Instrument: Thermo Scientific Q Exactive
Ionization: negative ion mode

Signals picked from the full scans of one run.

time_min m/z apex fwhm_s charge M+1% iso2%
1.06 159.939 3.2e5 6 - - -
1.07 204.942 3.3e4 2 - - -
1.08 99.926 2.5e5 6 - - -
1.08 143.916 1.3e5 4 - - -
1.08 161.936 1.2e5 5 - - -
1.08 142.925 1.0e5 5 - - -
1.10 158.941 5.4e4 4 - - -
1.11 672.149 2.2e5 3 - - -
1.11 746.168 1.3e5 2 - - -
1.11 799.131 5.3e4 3 - - -
1.12 598.130 2.4e5 3 - - -
1.12 524.111 1.4e5 2 - - -
1.12 735.119 1.4e5 5 - - -
1.12 464.303 1.1e5 3 - - -
1.13 343.170 3.7e5 8 - - -
1.13 671.107 3.3e5 3 - - -
1.13 722.599 2.2e5 7 - - -
1.13 433.140 1.6e5 6 - - -
1.13 443.319 1.3e5 6 - - -
1.13 283.111 1.3e5 2 - - -
1.13 396.278 1.1e5 6 - - -
1.13 114.934 8.8e4 7 - - -
1.13 671.267 8.6e4 4 - - -
1.14 265.075 2.3e5 11 - - -
1.14 581.049 1.9e5 5 1 47 -
1.14 117.929 1.9e5 19 - - -
1.14 621.110 1.4e5 3 - - -
1.14 655.068 1.2e5 3 - - -
1.14 441.303 1.1e5 6 - - -
1.15 507.030 3.2e5 5 - - -
1.15 543.082 2.8e5 4 - - -
1.15 167.020 2.7e5 5 - - -
1.15 404.310 2.6e5 7 - - -
1.15 455.191 2.3e5 6 - - -
1.15 655.421 2.0e5 7 - - -
1.15 507.084 1.9e5 6 - - -
1.15 421.227 1.4e5 4 - - -
1.15 379.197 1.2e5 6 - - -
1.15 713.574 1.2e5 6 - - -
1.15 352.213 1.1e5 6 - - -
1.15 463.095 9.7e4 3 - - -
1.16 427.287 3.8e5 6 1 26 -
1.16 415.307 3.3e5 6 1 29 -
1.16 74.991 2.7e5 6 - - -
1.16 479.070 1.8e5 4 - - -
1.16 461.312 1.7e5 4 - - -
1.16 445.084 1.6e5 4 - - -
1.16 685.542 1.4e5 5 - - -
1.16 483.222 1.3e5 6 - - -
1.16 557.097 1.2e5 3 - - -
1.16 412.343 1.1e5 3 - - -
1.16 494.333 1.1e5 2 - - -
1.16 426.291 1.0e5 5 - - -
1.16 484.213 9.7e4 5 - - -
1.16 252.073 8.3e4 5 - - -
1.17 672.137 2.6e5 4 - - -
1.17 455.318 2.3e5 6 - - -
1.17 436.272 2.2e5 6 - - -
1.17 431.032 2.2e5 6 - - -
1.17 389.076 2.1e5 5 - - -
1.17 164.974 1.7e5 5 - - -
1.17 449.043 1.7e5 6 - - -
1.17 653.301 1.7e5 4 - - -
1.17 395.244 1.6e5 7 - - -
1.17 493.085 1.4e5 3 - - -
1.17 376.271 1.4e5 3 - - -
1.17 344.174 1.3e5 6 - - -
1.17 92.022 1.3e5 5 - - -
1.17 412.192 1.3e5 6 - - -
1.17 404.301 1.1e5 5 - - -
1.17 505.051 1.1e5 3 - - -
1.17 725.601 1.1e5 6 - - -
1.17 404.150 1.0e5 4 - - -
1.17 317.072 7.7e4 5 - - -
1.17 100.737 7.6e4 4 - - -
1.18 433.011 3.4e5 6 - - -
1.18 357.014 2.6e5 6 - - -
1.18 466.302 2.6e5 5 - - -
1.18 864.576 2.0e5 4 - - -
1.18 205.160 1.7e5 6 - - -
1.18 413.291 1.7e5 7 - - -
1.18 467.244 1.5e5 5 - - -
1.18 446.356 1.4e5 6 - - -
1.18 639.501 1.2e5 3 - - -
1.18 698.573 1.1e5 4 - - -
1.18 509.009 1.1e5 4 - - -
1.18 509.027 1.0e5 3 - - -
1.18 523.062 9.3e4 4 - - -
1.19 315.058 2.7e5 5 - - -
1.19 121.031 1.8e5 5 - - -
1.19 621.477 1.7e5 3 - - -
1.19 669.163 1.4e5 5 - - -
1.19 299.081 1.1e5 6 - - -
1.19 339.327 1.0e5 3 - - -
1.20 445.199 3.5e5 4 - - -
1.20 312.172 2.8e5 7 - - -
1.20 326.188 2.4e5 7 - - -
1.20 413.272 2.4e5 7 - - -
1.20 239.178 2.0e5 7 - - -
1.20 432.221 1.9e5 3 - - -
